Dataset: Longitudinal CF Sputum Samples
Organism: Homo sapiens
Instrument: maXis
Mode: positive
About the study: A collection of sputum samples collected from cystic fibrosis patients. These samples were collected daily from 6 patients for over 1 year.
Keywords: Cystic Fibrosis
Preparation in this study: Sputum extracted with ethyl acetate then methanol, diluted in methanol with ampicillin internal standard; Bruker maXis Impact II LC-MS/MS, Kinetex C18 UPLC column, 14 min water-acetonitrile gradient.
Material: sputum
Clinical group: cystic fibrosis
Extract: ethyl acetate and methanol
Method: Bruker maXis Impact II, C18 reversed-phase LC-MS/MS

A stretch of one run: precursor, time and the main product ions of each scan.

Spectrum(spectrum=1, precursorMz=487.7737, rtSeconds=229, peaks=[(485.299, 0.161), (356.213, 0.177), (249.160, 0.194), (245.184, 0.719), (244.134, 0.251), (243.132, 1.000), (227.175, 0.268), (215.138, 0.728), (199.180, 0.320), (197.124, 0.319), (173.129, 0.329), (132.101, 0.195), (120.078, 0.325), (86.097, 0.177)])

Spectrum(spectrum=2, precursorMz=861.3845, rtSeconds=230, peaks=[(861.385, 1.000), (859.873, 0.010), (859.502, 0.014), (859.446, 0.009), (859.129, 0.010), (858.953, 0.011), (858.489, 0.008), (858.423, 0.009), (856.884, 0.010), (843.370, 0.008), (686.873, 0.009), (631.800, 0.011), (630.792, 0.012), (572.219, 0.008)])

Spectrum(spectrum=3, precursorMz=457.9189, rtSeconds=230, peaks=[(416.283, 0.245), (328.225, 0.253), (303.204, 0.432), (243.137, 0.339), (233.148, 1.000), (229.154, 0.356), (227.175, 0.418), (226.117, 0.508), (215.135, 0.527), (199.179, 0.927), (186.123, 0.303), (185.055, 0.310), (132.101, 0.372), (129.101, 0.488)])

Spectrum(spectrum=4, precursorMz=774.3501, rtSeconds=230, peaks=[(643.261, 0.109), (573.223, 0.099), (572.219, 0.577), (542.319, 0.104), (502.188, 0.148), (501.182, 0.703), (474.190, 0.081), (473.187, 0.492), (389.099, 0.194), (388.096, 1.000), (273.074, 0.112), (231.060, 0.198), (185.127, 0.082), (86.095, 0.101)])

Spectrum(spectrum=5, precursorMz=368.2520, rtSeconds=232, peaks=[(337.820, 0.376), (263.109, 0.302), (186.149, 0.393), (185.095, 0.310), (172.132, 0.526), (160.089, 0.295), (158.115, 0.971), (144.103, 0.643), (120.079, 0.479), (116.106, 0.876), (116.071, 0.355), (102.088, 0.302), (102.056, 0.426), (83.046, 1.000)])

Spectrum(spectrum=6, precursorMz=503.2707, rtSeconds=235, peaks=[(503.267, 0.434), (451.227, 0.468), (417.245, 0.456), (397.205, 0.711), (379.202, 0.276), (329.146, 1.000), (312.116, 0.330), (308.199, 0.424), (288.202, 0.440), (230.076, 0.347), (214.117, 0.746), (201.121, 0.487), (197.091, 0.486), (169.095, 0.527)])

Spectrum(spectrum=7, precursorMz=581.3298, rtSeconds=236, peaks=[(581.327, 1.000), (579.752, 0.257), (557.293, 0.172), (497.361, 0.182), (496.359, 0.635), (491.308, 0.194), (486.251, 0.313), (446.780, 0.187), (390.746, 0.165), (284.124, 0.281), (233.150, 0.355), (203.137, 0.621), (129.099, 0.305), (86.094, 0.172)])

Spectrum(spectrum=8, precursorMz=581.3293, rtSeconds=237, peaks=[(581.331, 1.000), (579.754, 0.188), (497.360, 0.155), (496.358, 0.495), (486.252, 0.217), (446.780, 0.165), (390.241, 0.170), (299.211, 0.108), (284.122, 0.166), (233.148, 0.124), (229.155, 0.115), (215.134, 0.118), (203.137, 0.298), (129.099, 0.143)])

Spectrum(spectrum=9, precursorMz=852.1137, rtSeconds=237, peaks=[(852.119, 1.000), (850.498, 0.116), (850.421, 0.224), (850.057, 0.099), (849.963, 0.096), (849.879, 0.128), (849.418, 0.268), (849.342, 0.106), (843.869, 0.124), (843.378, 0.149), (807.995, 0.229), (779.826, 0.104), (623.408, 0.114), (443.258, 0.107)])

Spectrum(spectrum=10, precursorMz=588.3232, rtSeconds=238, peaks=[(588.321, 0.400), (574.338, 0.161), (573.334, 0.378), (529.781, 0.083), (515.785, 0.096), (494.268, 0.130), (460.250, 0.214), (390.202, 0.103), (344.180, 0.147), (261.158, 0.521), (234.168, 0.175), (233.163, 1.000), (231.096, 0.109), (120.079, 0.398)])

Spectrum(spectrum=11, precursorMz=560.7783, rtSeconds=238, peaks=[(497.232, 0.260), (493.231, 0.289), (399.169, 0.163), (398.168, 0.570), (381.145, 0.231), (380.143, 1.000), (370.166, 0.248), (287.133, 0.354), (251.103, 0.517), (243.150, 0.219), (242.146, 0.384), (229.150, 0.166), (223.107, 0.994), (132.101, 0.421)])

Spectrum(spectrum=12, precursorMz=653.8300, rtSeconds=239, peaks=[(653.829, 0.535), (593.982, 0.249), (461.203, 0.134), (424.255, 0.245), (357.223, 0.152), (348.122, 0.383), (263.135, 0.240), (233.094, 0.266), (229.151, 0.215), (227.175, 0.147), (215.135, 0.266), (205.098, 1.000), (157.095, 0.486), (120.079, 0.211)])

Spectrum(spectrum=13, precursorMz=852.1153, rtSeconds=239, peaks=[(852.115, 1.000), (850.445, 0.199), (850.371, 0.133), (850.043, 0.175), (849.466, 0.173), (849.367, 0.301), (849.281, 0.121), (848.969, 0.110), (845.357, 0.142), (843.880, 0.132), (843.378, 0.160), (808.009, 0.255), (613.327, 0.107), (457.261, 0.131)])

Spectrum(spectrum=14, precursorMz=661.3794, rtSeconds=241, peaks=[(446.241, 0.146), (418.241, 0.120), (416.253, 0.081), (415.251, 0.208), (362.205, 0.212), (300.173, 0.120), (299.171, 1.000), (298.176, 0.084), (216.140, 0.076), (215.138, 0.722), (188.139, 0.077), (171.111, 0.245), (143.116, 0.217), (101.069, 0.184)])

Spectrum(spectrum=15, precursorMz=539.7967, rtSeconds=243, peaks=[(524.283, 0.143), (454.239, 0.104), (453.246, 0.270), (439.231, 0.109), (438.240, 0.124), (425.243, 0.119), (325.152, 0.691), (297.155, 1.000), (263.138, 0.117), (212.102, 0.287), (200.136, 0.112), (189.120, 0.153), (173.127, 0.123), (118.085, 0.130)])

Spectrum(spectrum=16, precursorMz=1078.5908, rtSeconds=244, peaks=[(1075.624, 0.095), (962.531, 0.133), (890.471, 0.106), (763.422, 0.191), (762.412, 0.298), (754.446, 0.126), (734.417, 0.135), (643.368, 0.131), (642.360, 0.405), (641.359, 1.000), (624.349, 0.082), (453.239, 0.178), (438.236, 0.101), (325.188, 0.158)])

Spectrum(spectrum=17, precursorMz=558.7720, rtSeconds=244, peaks=[(558.771, 1.000), (509.737, 0.168), (509.235, 0.369), (398.274, 0.210), (326.164, 0.153), (314.171, 0.662), (243.135, 0.388), (242.145, 0.259), (229.151, 0.569), (215.139, 0.255), (201.122, 0.275), (185.133, 0.324), (157.131, 0.161), (136.075, 0.180)])

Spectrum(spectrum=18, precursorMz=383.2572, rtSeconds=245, peaks=[(340.667, 0.099), (336.150, 0.228), (319.090, 0.094), (313.162, 0.128), (304.713, 0.252), (304.211, 1.000), (264.186, 0.095), (199.179, 0.105), (198.187, 0.111), (133.031, 0.095), (129.104, 0.115), (125.115, 0.094), (120.077, 0.344), (86.095, 0.102)])

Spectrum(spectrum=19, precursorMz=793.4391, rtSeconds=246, peaks=[(793.434, 1.000), (791.440, 0.305), (791.371, 0.205), (790.447, 0.883), (789.440, 0.895), (658.353, 0.466), (529.302, 0.291), (511.210, 0.209), (416.220, 0.130), (415.219, 0.137), (302.125, 0.161), (263.131, 0.134), (243.126, 0.128), (174.091, 0.127)])

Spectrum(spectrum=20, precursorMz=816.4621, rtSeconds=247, peaks=[(816.462, 1.000), (727.413, 0.209), (614.326, 0.332), (596.327, 0.186), (571.304, 0.200), (517.293, 0.362), (502.237, 0.204), (473.249, 0.254), (428.245, 0.256), (315.165, 0.274), (272.175, 0.350), (269.160, 0.191), (159.088, 0.310), (129.100, 0.186)])

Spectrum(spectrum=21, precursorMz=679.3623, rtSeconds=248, peaks=[(679.363, 1.000), (677.335, 0.137), (676.292, 0.076), (666.275, 0.074), (566.271, 0.082), (475.280, 0.075), (368.159, 0.100), (323.162, 0.103), (263.137, 0.270), (229.155, 0.143), (215.138, 0.228), (199.179, 0.099), (186.082, 0.073), (86.093, 0.092)])

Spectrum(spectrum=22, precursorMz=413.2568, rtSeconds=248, peaks=[(398.210, 0.158), (397.207, 0.560), (369.210, 0.225), (340.249, 0.173), (285.127, 0.295), (284.122, 1.000), (268.162, 0.258), (256.130, 0.473), (227.173, 0.784), (199.182, 0.870), (197.129, 0.144), (155.082, 0.636), (132.100, 0.122), (86.096, 0.312)])

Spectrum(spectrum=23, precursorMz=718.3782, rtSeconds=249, peaks=[(716.402, 0.222), (715.469, 0.165), (711.721, 0.145), (643.030, 0.161), (604.324, 0.162), (586.309, 0.191), (585.304, 0.235), (425.745, 0.142), (283.123, 0.218), (276.135, 0.156), (263.140, 1.000), (229.156, 0.246), (228.131, 0.444), (200.137, 0.863)])

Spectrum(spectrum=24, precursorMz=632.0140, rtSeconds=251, peaks=[(632.018, 0.963), (630.371, 0.137), (383.229, 0.143), (362.219, 0.181), (279.157, 0.136), (263.140, 0.137), (230.159, 0.229), (229.150, 1.000), (228.130, 0.182), (215.138, 0.310), (203.102, 0.186), (147.110, 0.239), (136.077, 0.224), (104.052, 0.230)])

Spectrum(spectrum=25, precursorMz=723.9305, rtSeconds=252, peaks=[(723.926, 0.509), (544.267, 0.220), (541.772, 0.350), (510.318, 0.305), (509.821, 0.749), (430.231, 0.188), (429.233, 0.650), (425.776, 0.190), (401.243, 0.205), (317.154, 0.232), (316.148, 1.000), (251.104, 0.389), (230.158, 0.200), (229.153, 0.908)])

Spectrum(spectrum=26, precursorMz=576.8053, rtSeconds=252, peaks=[(576.806, 0.373), (565.316, 0.159), (564.313, 0.394), (476.211, 0.111), (417.248, 0.096), (363.209, 0.069), (362.206, 0.138), (361.187, 0.117), (288.201, 0.133), (247.145, 0.380), (230.075, 0.072), (220.149, 0.096), (219.148, 1.000), (120.079, 0.506)])

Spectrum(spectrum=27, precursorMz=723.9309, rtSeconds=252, peaks=[(723.932, 0.552), (597.320, 0.096), (510.811, 0.089), (510.318, 0.250), (509.815, 0.374), (430.239, 0.098), (429.233, 0.606), (426.275, 0.124), (425.774, 0.139), (401.237, 0.204), (317.152, 0.103), (316.149, 1.000), (251.103, 0.100), (229.154, 0.919)])

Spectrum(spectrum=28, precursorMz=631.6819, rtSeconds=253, peaks=[(631.680, 1.000), (429.238, 0.132), (411.231, 0.199), (316.154, 0.222), (278.151, 0.126), (229.156, 0.108), (215.139, 0.110), (201.121, 0.175), (166.085, 0.179), (147.114, 0.354), (141.064, 0.101), (136.077, 0.101), (120.078, 0.183), (86.094, 0.105)])

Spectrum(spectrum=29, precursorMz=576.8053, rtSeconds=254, peaks=[(576.809, 0.152), (565.315, 0.178), (564.314, 0.427), (417.251, 0.067), (362.207, 0.171), (361.187, 0.084), (300.153, 0.147), (288.200, 0.102), (247.143, 0.351), (245.127, 0.069), (230.078, 0.082), (220.149, 0.159), (219.148, 1.000), (120.079, 0.574)])

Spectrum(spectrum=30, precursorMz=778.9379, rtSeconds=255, peaks=[(778.936, 1.000), (589.345, 0.258), (588.337, 0.506), (553.302, 0.767), (536.289, 0.198), (535.287, 0.228), (498.331, 0.214), (496.305, 0.205), (441.270, 0.573), (385.255, 0.405), (343.198, 0.182), (342.208, 0.315), (229.154, 0.588), (213.160, 0.333)])

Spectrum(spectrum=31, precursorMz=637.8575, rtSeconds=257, peaks=[(637.854, 0.567), (579.811, 0.264), (579.317, 0.236), (573.333, 0.524), (565.827, 0.147), (544.300, 0.185), (543.798, 0.194), (460.250, 0.293), (360.226, 0.199), (248.146, 0.134), (247.143, 1.000), (220.152, 0.163), (219.146, 0.729), (120.080, 0.181)])

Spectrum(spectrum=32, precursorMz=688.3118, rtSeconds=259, peaks=[(557.216, 0.237), (529.219, 0.196), (371.139, 0.292), (343.143, 0.154), (319.186, 0.098), (318.180, 0.241), (318.129, 0.153), (301.154, 0.382), (295.137, 0.102), (290.133, 0.223), (240.097, 0.411), (160.092, 0.082), (159.091, 1.000), (104.051, 0.140)])

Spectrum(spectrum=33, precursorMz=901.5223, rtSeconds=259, peaks=[(901.520, 1.000), (771.436, 0.159), (770.431, 0.309), (657.342, 0.133), (642.389, 0.194), (641.386, 0.466), (529.307, 0.233), (528.302, 0.843), (510.300, 0.121), (500.307, 0.117), (487.311, 0.163), (416.218, 0.113), (415.216, 0.605), (243.132, 0.130)])

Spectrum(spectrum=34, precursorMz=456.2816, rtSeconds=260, peaks=[(442.265, 0.126), (424.255, 0.106), (370.210, 0.207), (353.183, 0.098), (342.235, 0.056), (314.200, 0.067), (259.173, 0.098), (257.126, 0.125), (242.146, 0.336), (240.098, 0.111), (229.153, 1.000), (201.121, 0.213), (174.130, 0.056), (173.128, 0.274)])

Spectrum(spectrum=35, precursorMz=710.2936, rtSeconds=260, peaks=[(710.290, 1.000), (702.918, 0.075), (636.391, 0.082), (604.846, 0.082), (597.207, 0.335), (436.260, 0.072), (430.173, 0.072), (376.211, 0.081), (345.199, 0.076), (316.123, 0.148), (252.168, 0.075), (229.153, 0.093), (215.140, 0.127), (120.081, 0.109)])

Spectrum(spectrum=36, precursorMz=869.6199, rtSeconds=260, peaks=[(869.616, 1.000), (867.394, 0.347), (866.380, 0.193), (866.120, 0.264), (865.406, 0.189), (865.122, 0.233), (864.351, 0.215), (858.422, 0.207), (839.808, 0.200), (788.791, 0.217), (653.768, 0.242), (567.284, 0.260), (263.144, 0.231), (169.140, 0.187)])

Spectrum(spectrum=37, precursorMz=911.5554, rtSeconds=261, peaks=[(911.556, 0.469), (684.415, 0.224), (683.409, 1.000), (682.352, 0.195), (666.394, 0.137), (665.396, 0.365), (570.321, 0.320), (555.343, 0.124), (442.258, 0.183), (376.199, 0.118), (342.238, 0.119), (329.175, 0.121), (257.124, 0.182), (215.134, 0.124)])

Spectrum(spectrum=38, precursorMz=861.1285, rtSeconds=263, peaks=[(861.137, 1.000), (859.449, 0.806), (858.918, 0.675), (858.427, 0.578), (857.491, 0.534), (853.354, 0.694), (852.132, 0.796), (831.807, 0.534), (772.571, 0.505), (696.366, 0.558), (674.947, 0.787), (634.857, 0.534), (536.795, 0.534), (535.148, 0.553)])

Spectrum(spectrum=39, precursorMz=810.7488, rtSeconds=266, peaks=[(797.477, 0.278), (741.389, 0.214), (729.721, 0.232), (712.866, 0.294), (684.391, 1.000), (588.371, 0.298), (571.305, 0.481), (553.298, 0.201), (475.272, 0.274), (457.268, 0.258), (442.258, 0.201), (434.705, 0.214), (344.183, 0.428), (229.151, 0.356)])

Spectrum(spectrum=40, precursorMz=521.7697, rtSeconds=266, peaks=[(512.773, 0.109), (417.264, 0.136), (389.263, 0.175), (371.187, 0.100), (279.162, 0.140), (267.140, 0.117), (263.141, 1.000), (249.122, 0.170), (245.132, 0.273), (243.133, 0.184), (217.134, 0.271), (201.120, 0.100), (121.082, 0.113), (120.078, 0.626)])

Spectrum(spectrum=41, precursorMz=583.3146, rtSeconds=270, peaks=[(578.011, 0.539), (531.221, 0.604), (529.194, 0.518), (417.177, 0.613), (300.172, 0.526), (279.166, 0.705), (274.114, 0.739), (247.140, 1.000), (229.153, 0.687), (227.174, 0.513), (203.136, 0.687), (203.066, 0.583), (159.090, 0.696), (120.075, 0.604)])

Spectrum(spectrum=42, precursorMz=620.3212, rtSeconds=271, peaks=[(620.324, 0.315), (565.314, 0.171), (564.312, 0.463), (563.249, 0.162), (503.269, 0.246), (417.248, 0.091), (335.179, 0.117), (334.178, 0.286), (236.109, 0.175), (235.107, 1.000), (214.117, 0.092), (208.114, 0.131), (207.111, 0.844), (120.078, 0.106)])

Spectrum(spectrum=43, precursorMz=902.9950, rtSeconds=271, peaks=[(902.990, 1.000), (894.497, 0.044), (715.385, 0.042), (677.836, 0.075), (677.333, 0.065), (637.366, 0.043), (633.370, 0.064), (590.238, 0.045), (589.339, 0.097), (588.335, 0.286), (478.279, 0.050), (477.267, 0.224), (441.269, 0.212), (342.201, 0.113)])

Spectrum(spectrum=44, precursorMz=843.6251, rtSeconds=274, peaks=[(843.632, 1.000), (841.481, 0.298), (841.422, 0.235), (840.464, 0.777), (797.698, 0.197), (678.023, 0.273), (675.962, 0.194), (654.333, 0.179), (577.317, 0.421), (276.131, 0.318), (263.134, 0.308), (261.179, 0.189), (159.095, 0.210), (86.094, 0.281)])

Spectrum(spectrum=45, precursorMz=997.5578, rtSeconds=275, peaks=[(997.557, 1.000), (995.559, 0.068), (995.455, 0.067), (994.933, 0.055), (960.128, 0.071), (936.594, 0.063), (919.980, 0.067), (881.512, 0.055), (782.003, 0.063), (742.414, 0.065), (574.290, 0.061), (435.277, 0.064), (371.201, 0.056), (209.117, 0.070)])

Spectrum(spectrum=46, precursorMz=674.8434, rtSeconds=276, peaks=[(672.702, 0.112), (672.311, 0.090), (654.346, 0.120), (576.807, 0.065), (564.311, 0.071), (544.293, 0.066), (492.268, 0.091), (415.208, 0.069), (350.136, 0.104), (302.170, 0.137), (292.167, 0.074), (284.160, 0.130), (264.145, 0.197), (263.140, 1.000)])

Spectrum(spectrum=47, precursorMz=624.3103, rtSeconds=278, peaks=[(622.026, 1.000), (529.200, 0.057), (501.767, 0.048), (328.191, 0.048), (249.111, 0.067), (248.112, 0.124), (247.111, 0.836), (213.158, 0.145), (185.164, 0.196)])

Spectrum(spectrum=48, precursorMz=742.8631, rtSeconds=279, peaks=[(742.863, 1.000), (734.848, 0.180), (734.369, 0.136), (733.853, 0.098), (565.326, 0.119), (564.310, 0.089), (480.192, 0.189), (463.153, 0.092), (462.181, 0.370), (452.200, 0.186), (397.283, 0.115), (333.124, 0.282), (315.114, 0.138), (246.090, 0.429)])

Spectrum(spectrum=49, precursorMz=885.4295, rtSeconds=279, peaks=[(885.429, 1.000), (883.617, 0.109), (833.424, 0.169), (832.907, 0.196), (820.399, 0.105), (797.898, 0.224), (796.906, 0.133), (796.867, 0.138), (704.379, 0.116), (626.294, 0.158), (450.231, 0.134), (364.156, 0.118), (363.146, 0.172), (229.156, 0.327)])

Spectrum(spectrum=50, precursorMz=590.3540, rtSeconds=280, peaks=[(442.265, 1.000), (441.270, 0.349), (440.277, 0.247), (343.212, 0.179), (342.200, 0.639), (341.214, 0.663), (325.185, 0.619), (298.180, 0.328), (229.118, 0.890), (228.132, 0.226), (212.099, 0.291), (201.126, 0.475), (200.140, 0.298), (86.097, 0.207)])

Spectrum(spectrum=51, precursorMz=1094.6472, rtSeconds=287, peaks=[(1094.639, 1.000), (1092.491, 0.074), (1004.841, 0.068), (940.318, 0.075), (914.488, 0.105), (908.882, 0.071), (880.180, 0.069), (870.788, 0.070), (867.523, 0.087), (866.502, 0.453), (802.871, 0.067), (496.308, 0.167), (229.152, 0.110), (136.076, 0.078)])

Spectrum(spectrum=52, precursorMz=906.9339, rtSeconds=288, peaks=[(906.927, 1.000), (904.003, 0.062), (870.241, 0.067), (800.926, 0.075), (770.645, 0.064), (769.373, 0.167), (759.749, 0.085), (694.559, 0.087), (628.531, 0.062), (576.279, 0.064), (522.148, 0.067), (347.153, 0.120), (258.106, 0.071), (159.096, 0.062)])

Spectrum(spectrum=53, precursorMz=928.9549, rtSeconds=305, peaks=[(928.945, 1.000), (926.983, 0.131), (926.484, 0.147), (925.477, 0.107), (907.427, 0.088), (864.897, 0.087), (794.142, 0.123), (743.426, 0.082), (729.831, 0.081), (564.310, 0.151), (373.186, 0.103), (288.201, 0.113), (288.167, 0.093), (239.162, 0.086)])

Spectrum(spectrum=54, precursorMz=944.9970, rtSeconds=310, peaks=[(944.989, 1.000), (942.826, 0.754), (942.402, 0.271), (942.187, 0.739), (938.422, 0.294), (926.181, 0.329), (920.895, 0.372), (920.776, 0.266), (918.464, 0.258), (732.197, 0.273), (690.243, 0.261), (662.394, 0.352), (554.764, 0.258), (450.239, 0.402)])

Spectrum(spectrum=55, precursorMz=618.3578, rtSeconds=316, peaks=[(614.552, 0.526), (609.675, 0.611), (558.082, 0.474), (550.190, 0.464), (499.290, 0.592), (381.730, 0.616), (374.250, 0.526), (344.157, 1.000), (231.165, 0.872), (167.030, 0.569), (151.124, 0.474), (143.126, 0.616), (134.055, 0.588), (86.096, 0.583)])

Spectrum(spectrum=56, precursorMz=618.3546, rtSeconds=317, peaks=[(530.789, 0.328), (512.806, 0.355), (504.272, 0.355), (503.280, 0.377), (489.189, 0.347), (447.258, 0.369), (416.176, 0.344), (390.175, 0.352), (234.123, 0.404), (231.167, 1.000), (227.173, 0.360), (213.162, 0.537), (185.164, 0.618), (86.093, 0.702)])

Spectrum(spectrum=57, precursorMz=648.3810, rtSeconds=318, peaks=[(646.157, 0.171), (645.151, 0.266), (599.357, 0.178), (591.864, 0.095), (470.260, 0.145), (457.274, 0.121), (410.235, 0.141), (383.240, 0.142), (321.185, 0.093), (315.166, 0.182), (272.158, 0.181), (229.153, 1.000), (169.130, 0.103), (142.044, 0.114)])

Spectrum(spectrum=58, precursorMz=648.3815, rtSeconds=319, peaks=[(646.149, 0.405), (645.155, 0.936), (598.360, 0.236), (570.354, 0.157), (485.258, 0.094), (470.115, 0.103), (469.120, 0.264), (412.098, 0.139), (411.097, 0.147), (357.177, 0.150), (315.171, 0.105), (230.156, 0.162), (229.153, 1.000), (202.079, 0.093)])

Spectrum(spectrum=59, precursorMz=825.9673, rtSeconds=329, peaks=[(825.967, 0.761), (780.375, 0.200), (759.480, 0.295), (739.421, 0.238), (738.916, 0.249), (666.291, 0.196), (647.395, 0.236), (646.397, 0.315), (547.328, 0.416), (434.240, 1.000), (306.148, 0.323), (262.121, 0.230), (234.122, 0.206), (129.102, 0.259)])

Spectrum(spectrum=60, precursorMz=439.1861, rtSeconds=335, peaks=[(437.210, 0.075), (383.114, 0.089), (382.265, 0.079), (330.107, 0.084), (325.205, 0.073), (268.957, 0.093), (206.044, 1.000), (199.029, 0.074), (189.034, 0.157), (188.034, 0.394), (150.089, 0.078), (120.044, 0.115), (120.005, 0.074), (84.075, 0.079)])

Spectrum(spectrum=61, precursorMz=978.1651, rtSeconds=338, peaks=[(975.734, 0.078), (955.427, 0.126), (930.592, 0.085), (928.734, 0.087), (912.954, 0.079), (735.332, 0.084), (664.325, 0.105), (253.145, 0.088), (231.118, 0.139), (230.111, 1.000), (213.100, 0.077), (184.086, 0.078), (182.086, 0.107), (152.049, 0.105)])

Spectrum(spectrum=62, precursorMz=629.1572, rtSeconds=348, peaks=[(629.159, 0.184), (611.155, 0.056), (454.126, 0.289), (453.125, 1.000), (435.117, 0.128), (431.124, 0.083), (197.041, 0.054)])

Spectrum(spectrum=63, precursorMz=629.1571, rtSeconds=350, peaks=[(629.157, 0.369), (627.253, 0.051), (611.146, 0.079), (531.120, 0.051), (455.133, 0.071), (454.123, 0.219), (453.124, 1.000), (435.119, 0.223), (431.127, 0.100), (407.121, 0.058), (369.181, 0.053), (327.190, 0.048), (197.041, 0.076), (185.135, 0.066)])

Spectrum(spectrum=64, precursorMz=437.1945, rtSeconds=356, peaks=[(437.193, 1.000), (415.224, 0.079), (396.158, 0.080), (380.039, 0.093), (369.206, 0.074), (291.159, 0.077), (276.001, 0.077), (223.028, 0.078), (218.119, 0.073), (216.907, 0.069), (199.032, 0.077), (190.143, 0.072), (181.081, 0.074), (97.101, 0.083)])

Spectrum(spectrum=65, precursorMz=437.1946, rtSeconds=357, peaks=[(437.194, 1.000), (353.173, 0.022), (303.116, 0.049), (254.111, 0.023), (241.125, 0.023), (223.961, 0.030), (199.180, 0.024), (192.962, 0.031), (171.065, 0.028), (164.919, 0.022), (161.091, 0.027), (144.993, 0.029), (119.088, 0.035), (110.075, 0.022)])

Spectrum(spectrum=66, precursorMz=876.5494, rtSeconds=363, peaks=[(691.947, 0.099), (603.532, 0.109), (595.821, 0.102), (463.340, 0.164), (462.339, 1.000), (458.742, 0.101), (445.332, 0.157), (444.334, 0.203), (437.199, 0.102), (283.285, 0.161), (282.274, 0.880), (265.271, 0.126), (264.267, 0.386), (185.073, 0.087)])

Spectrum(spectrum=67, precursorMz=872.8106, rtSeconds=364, peaks=[(872.814, 0.229), (833.444, 0.142), (535.288, 0.129), (463.355, 0.141), (462.340, 1.000), (462.246, 0.152), (459.217, 0.132), (456.170, 0.223), (455.163, 0.534), (454.172, 0.360), (453.165, 0.457), (438.202, 0.127), (437.199, 0.359), (306.144, 0.197)])

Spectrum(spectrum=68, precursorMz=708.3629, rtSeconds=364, peaks=[(694.677, 0.100), (554.001, 0.088), (499.772, 0.091), (490.721, 0.107), (455.241, 0.097), (438.201, 0.196), (437.193, 1.000), (279.141, 0.094), (271.163, 0.168), (253.868, 0.094), (226.124, 0.087), (223.018, 0.122), (185.094, 0.088), (184.074, 0.168)])

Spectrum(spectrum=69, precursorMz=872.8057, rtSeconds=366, peaks=[(872.800, 0.165), (866.787, 0.191), (793.419, 0.182), (458.206, 0.154), (457.221, 0.154), (456.181, 0.539), (455.285, 0.214), (455.228, 0.168), (455.173, 1.000), (454.175, 0.780), (453.166, 0.684), (437.194, 0.544), (343.198, 0.326), (215.136, 0.152)])

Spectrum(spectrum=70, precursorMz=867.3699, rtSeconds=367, peaks=[(865.470, 0.083), (865.438, 0.076), (849.973, 0.079), (606.579, 0.068), (605.538, 0.083), (604.544, 0.176), (603.538, 0.241), (556.926, 0.069), (504.815, 0.071), (454.170, 0.317), (453.164, 1.000), (437.192, 0.210), (343.200, 0.122), (277.156, 0.082)])

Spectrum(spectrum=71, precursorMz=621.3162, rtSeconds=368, peaks=[(619.281, 0.528), (562.253, 0.484), (461.758, 0.259), (362.275, 0.257), (361.270, 0.482), (337.278, 0.337), (307.183, 0.235), (283.018, 0.665), (277.151, 0.347), (269.230, 0.281), (249.156, 1.000), (241.176, 0.243), (136.074, 0.922), (133.100, 0.249)])

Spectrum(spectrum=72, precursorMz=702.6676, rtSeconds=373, peaks=[(688.096, 0.124), (605.549, 0.129), (601.688, 0.114), (564.537, 0.139), (563.534, 0.112), (561.523, 0.259), (364.262, 0.346), (340.294, 0.154), (339.287, 1.000), (337.273, 0.203), (313.269, 0.111), (303.167, 0.111), (184.072, 0.568), (102.053, 0.105)])

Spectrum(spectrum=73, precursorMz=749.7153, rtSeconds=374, peaks=[(749.720, 0.201), (747.605, 0.289), (746.623, 0.226), (746.582, 0.247), (606.551, 0.450), (605.549, 0.557), (419.225, 0.184), (390.277, 0.191), (361.271, 0.323), (348.187, 0.307), (277.151, 1.000), (249.158, 0.870), (184.073, 0.492), (136.075, 0.352)])

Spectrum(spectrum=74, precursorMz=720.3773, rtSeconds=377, peaks=[(695.732, 0.065), (600.664, 0.069), (578.537, 0.158), (577.514, 0.169), (405.227, 0.087), (364.260, 0.082), (361.273, 0.274), (277.146, 0.125), (229.157, 0.069), (184.073, 1.000), (177.133, 0.076), (173.091, 0.066), (136.074, 0.071), (111.117, 0.071)])

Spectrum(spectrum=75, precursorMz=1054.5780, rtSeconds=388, peaks=[(1054.593, 0.132), (1005.464, 0.069), (974.826, 0.075), (877.192, 0.073), (865.795, 0.078), (605.550, 0.071), (579.262, 0.072), (525.281, 0.082), (480.308, 0.091), (478.297, 0.066), (471.263, 0.236), (359.167, 0.068), (358.172, 1.000), (299.148, 0.094)])

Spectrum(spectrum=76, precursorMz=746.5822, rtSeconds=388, peaks=[(607.563, 0.068), (606.556, 0.127), (605.549, 0.497), (604.528, 0.056), (603.526, 0.112), (361.274, 0.060), (247.239, 0.041), (185.076, 0.051), (184.072, 1.000), (124.998, 0.054)])

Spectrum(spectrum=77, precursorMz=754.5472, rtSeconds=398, peaks=[(754.542, 1.000), (496.355, 0.075), (495.353, 0.130), (467.355, 0.123), (383.273, 0.101), (382.268, 0.333), (373.277, 0.066), (363.290, 0.067), (361.271, 0.083), (339.289, 0.059), (337.271, 0.054), (282.278, 0.104), (268.224, 0.063), (260.198, 0.080)])

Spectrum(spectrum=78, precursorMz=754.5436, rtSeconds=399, peaks=[(754.541, 1.000), (495.351, 0.143), (468.362, 0.057), (467.357, 0.135), (389.301, 0.051), (383.271, 0.117), (382.269, 0.242), (363.288, 0.062), (361.271, 0.060), (339.286, 0.068), (282.278, 0.116), (260.198, 0.136), (184.072, 0.070), (147.111, 0.093)])

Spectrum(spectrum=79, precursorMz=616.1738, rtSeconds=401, peaks=[(616.174, 1.000), (614.138, 0.074), (613.352, 0.060), (574.296, 0.065), (558.155, 0.083), (557.158, 0.220), (546.244, 0.057), (364.175, 0.068), (339.288, 0.130), (309.210, 0.065), (283.288, 0.093), (282.281, 0.325), (264.262, 0.068), (118.087, 0.066)])

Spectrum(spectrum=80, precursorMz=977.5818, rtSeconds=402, peaks=[(524.307, 0.073), (520.329, 0.071), (519.318, 0.140), (518.324, 0.218), (498.342, 0.089), (497.339, 0.266), (496.337, 1.000), (478.322, 0.084), (455.289, 0.131), (454.292, 0.627), (436.277, 0.156), (393.233, 0.107), (339.286, 0.200), (313.272, 0.122)])

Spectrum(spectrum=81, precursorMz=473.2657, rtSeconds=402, peaks=[(470.717, 0.042), (433.229, 1.000), (415.221, 0.165), (361.167, 0.047), (353.257, 0.047), (325.152, 0.057), (313.273, 0.121), (298.198, 0.045), (282.288, 0.046), (256.127, 0.065), (195.002, 0.043), (145.992, 0.071), (104.105, 0.040)])

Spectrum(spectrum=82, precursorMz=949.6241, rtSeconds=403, peaks=[(518.321, 0.104), (497.341, 0.258), (496.337, 1.000), (478.328, 0.047), (184.072, 0.074), (104.104, 0.058)])

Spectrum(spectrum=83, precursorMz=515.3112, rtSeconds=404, peaks=[(515.307, 0.112), (485.774, 0.055), (479.329, 0.041), (478.327, 0.122), (460.253, 0.086), (459.245, 1.000), (313.272, 0.103), (104.105, 0.360)])

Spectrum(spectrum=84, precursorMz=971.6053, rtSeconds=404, peaks=[(967.441, 0.045), (519.320, 0.061), (518.319, 0.280), (497.340, 0.219), (496.338, 1.000), (459.249, 0.056), (184.072, 0.041), (104.105, 0.069)])

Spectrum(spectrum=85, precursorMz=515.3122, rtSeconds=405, peaks=[(515.314, 0.060), (460.253, 0.091), (459.245, 1.000), (313.273, 0.069), (104.104, 0.369)])

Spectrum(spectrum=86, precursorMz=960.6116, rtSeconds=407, peaks=[(546.341, 0.048), (545.332, 0.045), (544.341, 0.063), (481.314, 0.076), (480.304, 0.245), (341.286, 0.049), (340.293, 0.178), (339.287, 1.000), (216.056, 0.055)])

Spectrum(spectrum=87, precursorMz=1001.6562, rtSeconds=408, peaks=[(545.341, 0.044), (544.333, 0.076), (524.361, 0.049), (523.431, 0.073), (523.353, 0.112), (522.354, 1.000), (502.319, 0.047), (339.293, 0.060), (204.088, 0.043), (185.073, 0.054), (184.072, 0.678), (109.101, 0.051)])

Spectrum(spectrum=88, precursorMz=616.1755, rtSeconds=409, peaks=[(616.174, 1.000), (614.186, 0.099), (558.166, 0.103), (557.165, 0.428), (555.175, 0.051), (543.146, 0.043), (484.266, 0.048), (367.710, 0.051), (339.294, 0.052), (302.303, 0.102), (277.211, 0.048), (255.288, 0.054), (225.222, 0.045), (177.036, 0.044)])

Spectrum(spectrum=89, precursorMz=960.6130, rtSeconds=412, peaks=[(522.358, 0.064), (483.364, 0.106), (482.359, 0.463), (481.310, 0.308), (480.308, 1.000), (463.303, 0.046), (462.298, 0.205), (419.251, 0.051), (340.291, 0.089), (339.289, 0.345)])

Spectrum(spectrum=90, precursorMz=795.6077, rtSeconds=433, peaks=[(608.556, 0.062), (607.557, 0.180), (606.554, 0.311), (605.551, 0.066), (185.073, 0.077), (184.072, 1.000)])

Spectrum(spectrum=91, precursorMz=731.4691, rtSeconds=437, peaks=[(589.548, 0.166), (495.354, 0.129), (467.355, 0.208), (392.290, 0.158), (383.268, 0.119), (382.269, 0.617), (340.294, 0.093), (339.289, 0.809), (338.279, 0.128), (337.270, 0.135), (307.298, 0.068), (268.227, 0.240), (184.072, 1.000), (120.078, 0.079)])
